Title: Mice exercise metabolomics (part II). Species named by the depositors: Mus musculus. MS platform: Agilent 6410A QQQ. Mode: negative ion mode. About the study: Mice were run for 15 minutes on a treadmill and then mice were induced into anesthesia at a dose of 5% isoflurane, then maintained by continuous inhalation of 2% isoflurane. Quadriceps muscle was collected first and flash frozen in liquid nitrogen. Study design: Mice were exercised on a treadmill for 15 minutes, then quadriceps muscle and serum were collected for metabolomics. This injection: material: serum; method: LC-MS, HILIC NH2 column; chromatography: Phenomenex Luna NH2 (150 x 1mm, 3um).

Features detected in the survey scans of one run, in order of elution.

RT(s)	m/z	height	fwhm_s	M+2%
1033	126.910	1.3e3	96	-
1033	267.069	9.5e2	6	-
1033	352.867	8.3e2	8	-
1033	339.038	7.3e2	12	-
1034	396.870	1.3e3	39	-
1034	325.024	1.1e3	9	-
1037	287.923	1.6e3	20	-
1037	176.935	1.1e3	6	-
1037	312.911	9.7e2	17	-
1037	423.278	9.3e2	28	-
1038	249.043	1.4e3	9	-
1038	188.945	7.4e2	7	-
1039	325.029	1.1e3	11	-
1041	177.048	1.3e3	25	-
1042	434.302	1.0e3	33	-
1042	133.005	9.6e2	28	-
1043	115.084	1.1e3	7	-
1043	339.042	8.5e2	14	-
1043	293.897	7.7e2	37	-
1043	271.090	7.5e2	28	-
1044	138.968	1.4e3	13	-
1044	209.938	1.1e3	6	-
1044	253.024	9.6e2	31	-
1045	159.897	1.2e3	8	-
1045	205.073	8.3e2	14	-
1045	196.998	8.1e2	8	-
1045	489.289	8.0e2	4	-
1045	257.931	7.8e2	25	-
1045	211.070	7.4e2	13	-
1046	134.900	1.1e3	13	-
1046	270.894	1.1e3	12	-
1046	174.063	1.0e3	11	-
1047	396.866	1.2e3	9	-
1047	351.866	9.4e2	8	-
1047	310.992	8.2e2	17	-
1048	417.072	8.4e2	8	-
1049	176.987	1.7e3	133	-
1049	250.986	8.0e2	17	-
1050	122.974	1.7e3	76	-
1051	352.863	1.2e3	35	-
